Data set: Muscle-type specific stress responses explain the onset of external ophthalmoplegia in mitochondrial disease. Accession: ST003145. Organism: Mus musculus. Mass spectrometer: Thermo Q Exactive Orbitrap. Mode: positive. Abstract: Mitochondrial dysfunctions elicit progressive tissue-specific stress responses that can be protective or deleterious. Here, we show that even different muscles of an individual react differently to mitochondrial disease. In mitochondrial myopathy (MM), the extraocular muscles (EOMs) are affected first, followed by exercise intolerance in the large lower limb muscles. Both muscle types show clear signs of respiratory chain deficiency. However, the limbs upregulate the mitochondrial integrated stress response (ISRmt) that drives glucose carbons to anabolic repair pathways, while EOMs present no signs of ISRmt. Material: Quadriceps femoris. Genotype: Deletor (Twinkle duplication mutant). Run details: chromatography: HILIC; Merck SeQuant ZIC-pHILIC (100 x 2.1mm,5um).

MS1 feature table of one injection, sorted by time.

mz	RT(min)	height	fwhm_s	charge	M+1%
90.055	18.10	5.9e5	49	-	-
114.066	18.12	2.7e6	22	-	-
61.040	18.12	1.3e6	107	-	-
59.061	18.20	1.5e6	24	-	-
59.061	18.34	1.8e6	10	-	-
104.071	18.34	1.5e6	23	-	-
123.055	18.34	1.5e6	8	-	-
83.060	18.34	1.0e6	29	-	-
139.123	18.36	4.8e5	30	-	-
257.153	18.36	4.4e5	485	-	-
212.087	18.36	1.5e5	41	-	-
114.066	18.44	2.3e6	5	-	-
59.061	18.46	1.5e6	24	-	-
61.040	18.48	1.3e6	20	1	1
123.055	18.50	1.5e6	20	-	-
114.066	18.73	2.6e6	12	-	-
104.071	18.73	1.4e6	12	-	-
139.123	18.73	4.4e5	16	-	-
88.087	18.73	1.9e5	31	-	-
160.076	18.79	2.6e5	60	1	11
199.990	18.79	2.1e5	68	-	-
193.134	18.79	1.8e5	92	-	-
212.085	18.79	1.6e5	63	-	-
112.087	18.89	5.5e5	23	-	-
136.022	18.89	4.1e5	5	-	-
114.066	18.91	2.6e6	11	-	-
104.071	18.91	1.3e6	10	-	-
139.123	19.01	4.5e5	16	-	-
136.022	19.01	4.4e5	27	-	-
104.071	19.09	1.6e6	19	-	-
61.040	19.09	1.5e6	44	1	1
59.061	19.09	1.4e6	14	-	-
83.060	19.09	8.8e5	38	-	-
139.123	19.23	4.6e5	10	-	-
197.017	19.23	2.5e5	132	-	-
198.001	19.23	2.3e5	91	-	-
212.104	19.23	1.8e5	10	-	-
59.061	19.25	1.2e6	5	-	-
139.123	19.35	4.6e5	23	-	-
114.066	19.43	2.6e6	17	-	-
104.071	19.43	1.4e6	10	-	-
59.061	19.43	1.2e6	17	-	-
83.060	19.43	7.5e5	25	-	-
136.022	19.43	4.3e5	28	-	-
112.087	19.43	4.3e5	33	-	-
59.061	19.61	1.1e6	5	-	-
61.040	19.71	1.4e6	28	-	-
212.106	19.71	1.6e5	23	-	-
59.061	19.73	1.2e6	7	-	-
123.055	19.85	1.7e6	95	-	-
104.071	19.85	1.6e6	34	-	-
61.040	19.85	1.4e6	12	-	-
59.061	19.85	1.2e6	8	-	-
143.040	19.85	8.3e5	218	-	-
83.060	19.85	7.5e5	37	-	-
119.040	19.85	6.9e5	126	-	-
90.055	19.85	6.3e5	93	-	-
137.046	19.85	3.5e5	47	-	-
139.018	19.85	2.8e5	38	-	-
141.051	19.85	2.5e5	287	1	14
59.061	19.93	1.4e6	4	-	-
61.040	19.97	1.3e6	6	-	-
137.046	20.17	3.0e5	6	-	-
114.066	20.19	2.6e6	13	-	-
114.066	20.31	3.0e6	13	-	-
61.040	20.31	1.4e6	173	-	-
104.071	20.31	1.4e6	25	-	-
74.060	20.31	4.8e5	317	1	4
60.045	20.31	2.8e5	285	-	-
123.040	20.33	1.1e6	158	1	5
139.018	20.33	2.6e5	36	-	-
97.991	20.33	1.6e5	325	-	-
270.148	20.41	1.5e5	20	-	-
123.055	20.45	1.4e6	44	-	-
139.123	20.45	5.6e5	15	-	-
104.071	20.49	1.2e6	14	-	-
136.022	20.49	4.2e5	89	-	-
137.046	20.49	3.8e5	59	-	-
203.223	20.51	2.8e5	19	1	11
114.066	20.55	2.6e6	6	-	-
139.123	20.57	6.9e5	31	-	-
149.024	20.57	6.2e5	14	1	9
327.008	20.57	3.9e5	19	1	11
350.327	20.57	1.9e5	15	1	17
177.055	20.57	1.5e5	14	-	-
279.159	20.59	4.8e5	13	1	17
391.285	20.59	2.2e5	17	1	32
371.316	20.59	1.7e5	16	1	23
142.948	20.59	1.7e5	30	-	-
419.316	20.59	1.5e5	25	1	32
516.427	20.63	1.5e5	14	-	-
114.066	20.65	2.5e6	8	-	-
228.232	20.65	1.5e5	36	1	22
164.930	20.67	2.0e5	35	-	-
113.107	20.77	3.3e5	19	-	-
115.123	20.77	3.0e5	26	-	-
111.092	20.77	1.9e5	26	-	-
83.060	20.83	2.6e6	8	-	-
202.180	21.01	9.8e5	41	1	12
62.982	21.05	3.6e5	29	-	-
82.053	21.07	1.1e6	20	-	-
123.055	21.11	1.3e6	56	-	-
82.053	21.25	1.1e6	10	-	-
62.982	21.27	4.0e5	13	-	-
227.064	21.27	2.5e5	13	1	17
82.053	21.33	1.3e6	5	-	-
139.988	21.39	1.6e5	17	-	-
82.053	21.47	1.5e6	10	-	-
193.002	21.47	1.9e5	31	-	-
131.118	21.49	2.0e5	147	-	-
64.016	21.55	9.9e5	46	-	-
82.053	21.57	1.6e6	13	-	-
59.061	21.81	2.1e6	5	-	-
82.053	21.83	1.5e6	10	-	-
82.053	21.93	1.8e6	5	-	-
81.045	21.93	8.0e5	75	-	-
59.061	22.03	1.9e6	18	-	-
123.055	22.03	9.7e5	8	-	-
74.097	22.09	2.9e6	11	-	-
82.053	22.12	1.5e6	8	-	-
128.954	22.24	1.4e6	65	-	-
64.016	22.24	1.3e6	39	-	-
62.982	22.24	9.5e5	59	-	-
81.045	22.24	8.0e5	6	-	-
100.076	22.24	5.6e5	91	-	-
74.096	22.36	3.0e6	10	-	-
74.071	22.36	6.0e5	20	-	-
64.016	22.38	1.5e6	40	-	-
81.045	22.38	8.4e5	12	-	-
74.097	22.40	3.0e6	4	-	-
74.097	22.56	2.6e6	5	-	-
114.066	22.60	2.3e6	7	-	-
74.097	22.62	2.9e6	13	-	-
82.053	22.62	1.6e6	10	-	-
114.066	22.66	2.3e6	11	-	-
128.954	22.68	2.1e6	31	-	-
74.097	22.96	2.7e6	14	-	-
114.066	22.96	2.2e6	5	-	-
81.045	22.96	7.7e5	33	-	-
62.982	22.98	1.6e6	47	-	-
64.016	23.00	1.8e6	7	-	-
128.954	23.02	2.7e6	14	-	-
74.097	23.10	2.3e6	6	-	-
64.016	23.14	1.7e6	12	-	-
74.097	23.20	2.6e6	11	-	-
82.053	23.20	1.7e6	30	-	-
62.982	23.20	1.6e6	12	-	-
74.097	23.34	2.3e6	6	-	-
64.016	23.36	1.6e6	11	-	-
62.982	23.38	1.8e6	11	-	-
114.066	23.48	1.8e6	8	-	-
59.061	23.52	9.1e5	7	-	-
64.016	23.56	1.7e6	4	-	-
114.066	23.60	1.8e6	6	-	-
62.982	23.64	2.2e6	16	-	-
64.016	23.64	1.9e6	16	-	-
74.097	23.68	2.6e6	23	-	-
64.016	23.70	2.0e6	11	-	-
114.066	23.70	2.0e6	12	-	-
82.053	23.70	1.7e6	10	-	-
62.982	23.72	2.4e6	7	-	-
74.097	23.78	2.6e6	8	-	-
82.053	23.84	1.8e6	7	-	-
82.053	23.96	1.5e6	6	-	-
